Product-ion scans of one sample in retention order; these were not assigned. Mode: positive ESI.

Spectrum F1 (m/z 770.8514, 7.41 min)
362.926 11
303.322 4
294.938 4
226.952 100
158.964 58
90.977 60

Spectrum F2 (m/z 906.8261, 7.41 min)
430.913 8
362.926 20
294.939 7
226.952 100
158.964 49
90.977 40

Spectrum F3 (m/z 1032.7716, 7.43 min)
935.892 6
581.995 5
501.280 5
420.886 25
362.925 9
354.044 6
352.896 22
303.321 11
294.939 5
226.952 100
216.923 66
158.964 40
90.977 34
80.948 15

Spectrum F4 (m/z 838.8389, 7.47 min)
430.913 5
362.926 21
294.939 7
226.952 100
158.964 52
90.977 51
74.097 5

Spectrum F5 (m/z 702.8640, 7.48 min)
362.925 5
226.952 100
158.964 55
90.977 62

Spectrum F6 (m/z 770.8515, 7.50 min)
362.926 13
294.938 4
226.952 100
158.964 56
90.977 58

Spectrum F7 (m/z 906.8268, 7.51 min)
430.913 8
362.927 17
294.939 6
226.951 100
158.964 44
90.977 40

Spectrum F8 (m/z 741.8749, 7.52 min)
638.181 6
303.341 9
290.141 5
265.962 96
265.932 8
226.952 73
197.975 26
158.964 49
129.988 100
90.977 64
62.982 12
59.050 11

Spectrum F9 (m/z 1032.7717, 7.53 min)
1001.618 4
729.518 4
488.870 5
430.910 7
420.884 24
362.926 11
352.897 23
226.951 100
216.923 53
158.964 41
120.873 4
90.977 39
80.948 21

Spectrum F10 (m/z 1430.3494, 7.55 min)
1430.346 100
1254.440 2
1007.447 2
917.719 2
614.822 2
546.834 3
488.870 2
478.848 2
420.884 4
410.857 4
362.926 2
352.897 6
342.872 2
303.325 5
227.039 2
226.951 19
216.923 19
167.055 2
158.964 5
158.923 3

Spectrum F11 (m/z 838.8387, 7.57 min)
430.913 5
362.926 19
294.939 5
226.951 100
158.964 52
90.977 46

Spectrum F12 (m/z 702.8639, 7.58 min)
362.926 6
226.951 100
158.964 63
90.977 71

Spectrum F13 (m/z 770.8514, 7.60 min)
303.328 5
295.700 4
226.951 100
220.000 16
216.923 15
171.885 5
158.964 58
97.997 4
90.977 84
80.949 29

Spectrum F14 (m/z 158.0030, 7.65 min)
148.019 8
125.003 100
106.992 28
97.008 33
78.998 12

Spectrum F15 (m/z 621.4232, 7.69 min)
185.159 14
183.162 46
147.186 9
74.097 100

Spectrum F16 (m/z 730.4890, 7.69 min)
403.292 4
303.672 4
230.936 4
223.134 6
185.160 17
183.162 82
147.186 9
74.097 100

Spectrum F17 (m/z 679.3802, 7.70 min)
587.148 7
352.182 9
328.730 6
290.329 7
278.189 7
241.121 8
223.791 12
205.145 11
195.973 5
183.162 22
134.052 20
132.055 100
104.851 6
96.079 11
74.097 53

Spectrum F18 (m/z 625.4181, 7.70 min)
554.070 6
428.706 6
425.389 7
358.858 6
268.718 6
185.159 44
183.163 26
177.202 6
147.186 13
74.097 100
68.069 6

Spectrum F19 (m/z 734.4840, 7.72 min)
185.159 51
183.162 52
147.185 12
74.097 100

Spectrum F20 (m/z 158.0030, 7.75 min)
148.018 6
125.003 100
106.992 27
97.008 32
78.998 11

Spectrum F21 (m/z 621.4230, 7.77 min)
185.159 14
183.162 52
147.186 11
74.097 100

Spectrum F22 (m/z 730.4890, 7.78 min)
292.229 5
185.159 14
183.162 83
147.186 13
74.097 100

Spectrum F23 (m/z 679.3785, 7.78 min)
352.186 8
350.186 10
243.119 8
241.121 15
205.144 18
185.159 8
183.163 23
147.186 6
134.052 16
132.055 100
96.079 9
74.097 66

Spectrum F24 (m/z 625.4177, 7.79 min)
185.159 40
183.162 28
147.185 9
74.097 100

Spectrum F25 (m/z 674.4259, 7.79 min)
185.159 14
183.162 82
147.186 12
74.097 100

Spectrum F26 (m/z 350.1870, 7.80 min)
132.055 67
128.022 6
96.079 16
74.097 100

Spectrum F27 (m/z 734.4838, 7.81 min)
185.159 43
183.162 47
147.186 13
74.097 100

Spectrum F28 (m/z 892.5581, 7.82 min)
403.291 15
401.294 26
292.227 8
185.159 14
183.162 100
147.186 14
74.097 68

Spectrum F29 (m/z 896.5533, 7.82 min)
405.289 13
403.290 28
401.292 8
348.320 4
294.225 7
292.228 5
185.159 50
184.165 6
183.162 96
147.186 13
74.097 100

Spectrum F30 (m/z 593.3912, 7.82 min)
378.431 6
369.133 5
298.737 4
268.757 5
193.181 5
185.160 12
183.163 53
178.104 6
147.186 10
80.948 4
74.097 100
65.054 4

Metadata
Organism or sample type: Bacillus subtilis
Run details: treatment: asulam
Dataset: ChemProp2-Xenobiotic Metabolism
